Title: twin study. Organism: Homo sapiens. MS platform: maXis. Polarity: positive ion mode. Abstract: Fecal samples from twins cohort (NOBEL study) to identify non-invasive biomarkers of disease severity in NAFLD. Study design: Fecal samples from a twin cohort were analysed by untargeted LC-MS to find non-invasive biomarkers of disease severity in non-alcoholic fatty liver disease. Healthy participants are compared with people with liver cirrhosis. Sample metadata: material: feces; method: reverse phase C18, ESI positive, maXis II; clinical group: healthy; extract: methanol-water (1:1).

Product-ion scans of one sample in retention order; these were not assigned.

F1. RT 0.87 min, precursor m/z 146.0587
89.037 28
91.053 176
92.055 33
100.023 28
117.056 75
118.063 832
119.068 60
146.059 999

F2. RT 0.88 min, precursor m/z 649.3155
118.065 114
131.069 113
144.079 104
146.059 450
170.060 98
188.069 999
189.070 105
205.097 919
206.101 87
445.226 875

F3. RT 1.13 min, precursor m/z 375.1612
86.096 222
171.074 102
199.177 226
213.066 86
227.140 71
261.020 77
279.149 96
295.052 73
373.195 73
375.163 999

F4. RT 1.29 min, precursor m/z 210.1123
86.096 97
96.046 136
129.099 97
159.031 104
187.095 82
193.057 84
193.090 88
196.122 86
202.022 86
210.114 999

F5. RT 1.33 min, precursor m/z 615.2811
97.028 36
127.038 35
131.037 39
143.070 41
259.076 32
296.192 47
377.114 33
521.214 40
594.189 32
615.280 999

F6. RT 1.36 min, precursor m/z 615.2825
85.030 31
118.065 28
134.062 33
188.067 27
203.087 57
217.114 41
217.143 28
250.161 30
613.236 27
615.281 999

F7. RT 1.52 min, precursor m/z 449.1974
96.048 82
116.072 120
131.070 72
173.093 111
205.117 70
217.147 70
294.154 72
306.058 82
314.118 70
449.198 999

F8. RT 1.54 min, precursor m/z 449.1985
143.027 61
158.092 65
162.020 82
169.104 65
196.072 71
204.095 61
299.096 69
327.182 67
430.674 71
449.202 999

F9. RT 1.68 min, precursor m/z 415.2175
86.098 76
102.054 183
113.035 65
202.066 89
217.116 76
229.153 999
230.155 174
258.063 63
294.102 63
407.203 72

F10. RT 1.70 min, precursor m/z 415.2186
83.059 64
102.053 116
141.063 90
141.095 152
159.077 172
187.070 170
213.193 66
229.153 999
230.152 156
231.160 92

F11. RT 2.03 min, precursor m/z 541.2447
192.092 23
212.102 26
229.162 23
243.098 28
269.097 23
287.135 25
377.177 23
539.186 25
539.227 157
541.246 999

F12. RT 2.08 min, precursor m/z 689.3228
85.025 14
138.057 16
143.070 16
209.076 23
213.098 17
221.102 25
550.201 18
686.285 17
687.335 15
689.320 999

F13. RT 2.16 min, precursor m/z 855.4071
85.029 33
116.072 27
120.082 34
143.069 24
263.138 93
264.142 24
834.422 29
851.379 41
852.377 28
855.405 999

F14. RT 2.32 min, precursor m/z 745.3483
75.047 12
131.070 15
149.079 16
185.083 11
205.106 17
271.123 11
405.177 12
613.772 11
742.336 16
745.350 999

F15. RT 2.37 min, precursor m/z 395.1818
185.162 122
202.070 118
216.088 999
217.092 129
234.111 123
240.088 435
300.109 510
359.162 190
393.153 410
393.210 110

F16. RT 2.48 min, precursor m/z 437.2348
84.077 85
86.095 62
116.070 63
120.079 104
130.066 66
130.087 54
213.105 50
230.136 79
235.155 47
437.234 999

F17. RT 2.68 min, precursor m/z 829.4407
120.079 52
126.090 20
133.085 39
145.080 23
180.094 20
226.116 26
503.304 20
811.486 22
825.454 21
829.444 999

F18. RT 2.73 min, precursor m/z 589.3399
81.032 131
89.059 999
120.078 138
133.085 688
162.090 169
177.108 258
180.100 313
243.110 153
327.209 166
586.309 193

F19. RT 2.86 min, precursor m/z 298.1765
83.084 366
124.075 170
126.090 999
166.085 179
197.107 198
211.120 246
212.128 141
225.138 151
271.132 131
285.157 311

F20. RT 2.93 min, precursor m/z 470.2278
180.100 35
345.144 999
346.148 176
470.227 129

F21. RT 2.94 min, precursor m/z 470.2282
162.094 48
213.103 86
267.120 58
284.129 47
285.125 53
287.140 45
317.149 53
345.144 999
346.147 118
470.232 126

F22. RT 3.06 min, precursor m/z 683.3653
180.101 397
194.116 310
204.101 308
220.096 336
250.109 329
266.101 999
268.117 399
303.168 598
391.185 616
393.200 333

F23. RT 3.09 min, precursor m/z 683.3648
178.086 133
194.117 413
204.100 216
220.096 284
222.112 134
266.101 999
293.184 111
303.168 301
319.201 280
391.186 420

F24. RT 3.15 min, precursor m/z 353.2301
134.095 68
137.099 64
145.099 65
159.120 74
213.163 74
239.178 68
253.145 118
287.117 62
351.219 65
353.231 999

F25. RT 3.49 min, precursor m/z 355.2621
91.053 227
105.069 278
131.082 224
145.100 242
147.118 270
159.113 325
221.156 245
319.188 202
353.222 339
355.263 999

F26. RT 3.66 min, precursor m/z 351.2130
81.072 91
105.070 108
119.034 98
135.085 87
160.075 108
180.095 101
247.083 87
280.134 84
280.191 138
351.217 999

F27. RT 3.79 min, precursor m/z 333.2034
86.094 144
91.051 110
118.068 144
140.111 110
148.120 139
210.186 154
241.110 110
245.882 120
277.206 130
333.202 999

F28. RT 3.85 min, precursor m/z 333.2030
91.051 33
133.100 38
141.053 33
149.136 34
159.077 34
221.114 34
233.088 38
235.135 64
287.204 33
333.207 999

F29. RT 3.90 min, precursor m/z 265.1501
93.068 659
98.977 547
107.080 999
146.109 659
172.123 565
173.134 565
214.017 584
243.121 584
245.139 565
262.015 565

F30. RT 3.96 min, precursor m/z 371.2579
145.101 511
147.117 940
157.100 274
159.116 293
199.147 370
213.162 274
325.253 999
326.255 376
353.248 393
371.260 723

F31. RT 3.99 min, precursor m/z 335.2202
105.070 253
121.100 226
156.071 173
175.111 193
182.098 180
193.118 186
259.119 206
283.152 200
333.195 193
335.219 999

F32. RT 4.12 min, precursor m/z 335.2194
126.020 80
151.074 126
151.111 123
161.128 96
211.024 100
230.041 96
232.150 76
249.183 80
317.215 96
335.218 999

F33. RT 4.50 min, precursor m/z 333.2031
132.955 128
135.116 119
137.094 142
200.084 170
201.863 128
215.099 124
233.100 124
249.109 165
262.131 174
333.206 999

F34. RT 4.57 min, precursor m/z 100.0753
89.006 106
100.075 999

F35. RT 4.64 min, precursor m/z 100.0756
88.005 125
100.076 999

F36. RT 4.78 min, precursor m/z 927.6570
317.177 175
335.188 999
336.191 143
353.199 669
354.204 124
595.403 100
613.413 104
614.418 54
631.426 206
632.425 99

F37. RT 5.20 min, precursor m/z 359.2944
95.085 113
121.100 101
135.116 140
149.132 102
163.149 139
195.138 176
249.185 104
323.272 102
341.284 109
359.296 999

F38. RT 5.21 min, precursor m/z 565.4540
95.088 213
107.085 135
121.105 200
135.110 151
173.137 130
195.131 181
235.167 130
249.188 181
359.296 999
360.305 167

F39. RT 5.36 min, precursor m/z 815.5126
89.061 15
155.071 26
171.056 18
247.204 17
291.228 15
463.244 31
551.309 15
729.419 20
811.570 31
815.511 999

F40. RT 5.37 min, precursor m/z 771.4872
128.072 18
243.117 19
247.092 18
287.139 15
315.176 34
331.173 18
405.001 16
685.377 38
750.458 16
771.487 999

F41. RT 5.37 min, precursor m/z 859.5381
128.044 94
215.086 91
319.225 74
435.219 82
445.209 78
479.249 91
733.426 76
773.422 120
855.581 118
859.538 999

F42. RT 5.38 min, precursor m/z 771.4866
213.016 26
245.093 28
271.149 39
304.147 26
333.184 30
391.196 40
441.215 25
479.241 39
685.385 43
771.486 999

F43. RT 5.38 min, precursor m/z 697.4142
173.133 17
185.041 20
258.108 19
276.125 21
287.142 25
611.309 55
639.401 101
640.397 35
694.575 18
697.412 999

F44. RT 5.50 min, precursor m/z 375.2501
132.102 53
173.143 46
191.014 44
196.116 114
205.113 47
272.152 47
335.197 47
337.875 42
355.260 44
375.251 999

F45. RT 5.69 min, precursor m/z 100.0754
88.005 92
97.010 341
98.008 545
100.074 999

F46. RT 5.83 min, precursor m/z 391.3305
105.067 75
159.020 115
159.092 143
211.025 68
215.029 54
243.043 72
325.379 39
389.317 72
391.328 999

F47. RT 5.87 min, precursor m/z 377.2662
119.085 55
130.996 55
153.008 85
161.026 58
167.020 58
273.150 73
320.189 95
337.204 85
374.759 138
377.268 999

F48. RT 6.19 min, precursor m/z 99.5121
87.002 298
96.009 835
97.009 999

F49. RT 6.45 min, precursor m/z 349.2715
122.106 73
124.106 119
171.136 55
173.133 70
203.179 76
231.168 55
290.215 64
311.052 64
329.098 73
349.270 999

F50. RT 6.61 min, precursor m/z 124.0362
88.509 296
93.949 358
124.037 999

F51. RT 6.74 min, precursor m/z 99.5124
78.996 531
83.021 406
88.005 421
96.010 999
97.010 937
97.028 328

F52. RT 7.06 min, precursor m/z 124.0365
97.010 444
124.036 999

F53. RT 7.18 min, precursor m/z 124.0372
94.022 99
97.011 161
106.052 90
112.038 133
117.963 118
124.037 999

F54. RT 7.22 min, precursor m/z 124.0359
81.072 228
106.015 379
124.034 999

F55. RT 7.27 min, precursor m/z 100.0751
77.037 41
97.008 229
100.076 999

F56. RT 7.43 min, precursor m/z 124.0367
119.959 479
124.033 999

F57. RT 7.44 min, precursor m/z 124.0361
123.078 162
124.035 351
124.086 999

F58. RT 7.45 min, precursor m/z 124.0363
83.061 242
98.010 357
107.067 210
114.040 231
124.037 999

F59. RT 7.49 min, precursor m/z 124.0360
123.081 103
124.037 285
124.087 999
124.161 54

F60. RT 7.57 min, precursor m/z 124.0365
83.062 202
124.037 999

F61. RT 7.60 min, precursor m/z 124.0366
106.014 223
124.038 999

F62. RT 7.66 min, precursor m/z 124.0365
123.052 115
123.966 84
123.989 52
124.035 237
124.086 999

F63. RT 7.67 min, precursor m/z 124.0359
88.004 386
124.037 999

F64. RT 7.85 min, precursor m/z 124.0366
123.091 189
124.035 260
124.065 94
124.087 999

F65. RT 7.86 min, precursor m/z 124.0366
88.003 354
124.037 999

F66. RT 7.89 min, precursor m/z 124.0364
89.101 188
124.037 999

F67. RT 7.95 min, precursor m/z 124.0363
123.038 28
123.080 54
124.038 234
124.086 999

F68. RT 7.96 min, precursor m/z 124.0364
83.060 216
124.036 999

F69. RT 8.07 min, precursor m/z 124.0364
123.095 39
124.035 133
124.087 999

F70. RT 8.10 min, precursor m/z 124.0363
107.063 160
124.037 999

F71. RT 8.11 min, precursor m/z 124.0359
84.048 189
124.036 999

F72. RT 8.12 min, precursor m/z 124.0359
83.060 999
124.039 444

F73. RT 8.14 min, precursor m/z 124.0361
83.061 250
124.037 999

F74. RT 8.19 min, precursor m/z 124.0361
83.056 158
124.036 999

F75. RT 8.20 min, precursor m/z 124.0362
123.094 53
124.036 201
124.058 24
124.086 999

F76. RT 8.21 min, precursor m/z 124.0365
83.059 87
124.038 999

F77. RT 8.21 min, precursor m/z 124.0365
84.058 373
124.038 999

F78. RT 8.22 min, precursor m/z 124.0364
83.056 197
124.036 999

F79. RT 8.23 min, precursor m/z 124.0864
84.057 71
124.086 999

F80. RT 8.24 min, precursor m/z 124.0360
84.045 413
124.035 999

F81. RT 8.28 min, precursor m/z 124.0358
83.065 312
107.065 160
124.037 999

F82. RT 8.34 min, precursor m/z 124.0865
83.056 60
124.086 999

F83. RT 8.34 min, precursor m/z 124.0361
83.060 455
84.054 150
95.059 129
97.059 265
124.036 999

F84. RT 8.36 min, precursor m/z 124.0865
83.055 61
124.086 999

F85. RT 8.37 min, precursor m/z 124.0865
83.062 55
124.086 999

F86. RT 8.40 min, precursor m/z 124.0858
81.070 54
83.059 45
124.085 999

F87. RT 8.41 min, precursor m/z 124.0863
123.077 33
123.102 28
124.037 119
124.085 999

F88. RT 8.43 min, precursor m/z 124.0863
83.061 101
124.086 999

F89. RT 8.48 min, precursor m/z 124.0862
124.035 148
124.057 41
124.086 999

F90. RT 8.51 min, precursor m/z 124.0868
123.077 69
123.963 19
124.034 130
124.087 999

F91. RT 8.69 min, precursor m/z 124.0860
123.087 56
124.034 114
124.087 999

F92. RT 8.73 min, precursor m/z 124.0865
83.063 19
124.087 999

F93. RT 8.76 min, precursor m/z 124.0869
80.942 21
124.086 999

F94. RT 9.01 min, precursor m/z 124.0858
83.060 29
124.086 999

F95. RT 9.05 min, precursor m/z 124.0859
123.085 90
124.045 52
124.086 999

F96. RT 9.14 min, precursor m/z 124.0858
83.061 11
124.086 999

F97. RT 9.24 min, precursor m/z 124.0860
80.053 67
124.086 999

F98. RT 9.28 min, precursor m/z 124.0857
83.057 21
124.086 999

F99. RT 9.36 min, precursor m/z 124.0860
83.058 128
124.085 999

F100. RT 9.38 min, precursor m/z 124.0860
96.044 76
124.085 999

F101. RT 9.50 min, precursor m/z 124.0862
83.061 100
84.043 45
98.098 22
124.085 999

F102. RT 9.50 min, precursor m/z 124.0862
83.059 46
124.087 999

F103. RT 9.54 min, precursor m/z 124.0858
83.058 43
124.087 999

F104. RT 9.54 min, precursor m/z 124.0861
83.061 61
124.086 999

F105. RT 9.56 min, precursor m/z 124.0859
83.055 70
124.087 999

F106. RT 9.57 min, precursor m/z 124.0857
123.081 93
123.958 38
124.037 104
124.085 999

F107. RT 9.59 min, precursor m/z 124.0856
84.059 42
124.085 999

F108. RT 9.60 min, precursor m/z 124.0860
112.040 87
124.087 999

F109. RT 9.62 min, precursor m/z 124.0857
84.043 49
124.086 999

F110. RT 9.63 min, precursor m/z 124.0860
84.042 31
124.086 999

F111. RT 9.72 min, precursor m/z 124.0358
123.084 190
123.798 39
124.036 175
124.086 999
124.416 53

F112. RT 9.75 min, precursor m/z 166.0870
82.059 89
103.052 73
120.080 999
121.083 153
122.129 45
124.021 83
124.086 89
149.054 60

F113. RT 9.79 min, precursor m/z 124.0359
81.930 484
83.062 999

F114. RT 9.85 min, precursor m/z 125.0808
84.044 147
123.093 169
125.077 999

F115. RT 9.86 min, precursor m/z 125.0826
124.037 385
124.085 999
125.038 46
125.075 335

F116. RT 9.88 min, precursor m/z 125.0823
107.059 150
125.080 999

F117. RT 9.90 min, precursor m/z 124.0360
83.061 465
124.037 999

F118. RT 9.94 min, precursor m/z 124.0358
83.062 999

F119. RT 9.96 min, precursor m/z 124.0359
83.064 139
84.043 145
124.037 999

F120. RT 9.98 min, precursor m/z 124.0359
82.064 208
106.064 146
107.059 108
124.034 999
